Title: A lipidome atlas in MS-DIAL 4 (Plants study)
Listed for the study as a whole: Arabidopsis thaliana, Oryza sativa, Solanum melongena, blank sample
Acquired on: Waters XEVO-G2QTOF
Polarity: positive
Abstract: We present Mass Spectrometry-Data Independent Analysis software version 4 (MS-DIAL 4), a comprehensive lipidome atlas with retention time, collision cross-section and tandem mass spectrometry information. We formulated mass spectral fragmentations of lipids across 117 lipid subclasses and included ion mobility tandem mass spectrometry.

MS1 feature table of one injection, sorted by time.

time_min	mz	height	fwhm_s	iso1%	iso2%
5.40	816.645	7.1e2	12	-	-
5.43	385.346	2.0e3	5	-	-
5.43	554.513	1.8e3	8	-	-
5.43	780.549	1.5e3	39	45	-
5.43	748.604	1.2e3	9	-	-
5.43	855.665	1.0e3	18	-	-
5.43	634.554	9.1e2	7	-	-
5.43	870.621	7.9e2	35	-	-
5.43	597.434	7.9e2	18	-	-
5.43	199.169	3.3e2	16	-	-
5.46	758.580	1.8e3	14	-	-
5.46	149.932	1.2e3	77	-	-
5.46	429.375	9.0e2	12	-	-
5.48	697.597	2.6e3	7	-	-
5.48	976.732	1.7e3	5	-	-
5.48	994.762	1.3e3	9	-	-
5.48	783.577	4.8e2	34	-	-
5.48	924.704	4.4e2	14	-	-
5.51	643.516	1.8e3	14	-	-
5.51	679.597	1.6e3	16	53	-
5.51	191.108	1.5e3	7	-	-
5.51	813.619	1.1e3	5	-	-
5.51	814.627	1.1e3	8	-	-
5.51	597.469	1.0e3	22	51	-
5.51	177.164	1.0e3	9	-	-
5.51	782.623	9.3e2	18	-	-
5.51	760.579	5.9e2	12	-	-
5.55	860.714	1.6e3	8	-	-
5.55	712.487	9.2e2	14	-	-
5.55	1003.764	9.0e2	13	-	-
5.55	880.688	8.7e2	14	-	-
5.55	757.552	8.7e2	36	-	-
5.55	669.422	8.1e2	20	-	-
5.55	338.338	4.2e2	28	-	-
5.55	111.091	3.2e2	20	-	-
5.58	951.585	2.5e3	11	-	-
5.62	915.512	1.9e3	11	-	-
5.62	424.794	1.7e3	7	38	-
5.62	603.529	1.6e3	11	-	-
5.62	604.540	1.1e3	17	-	-
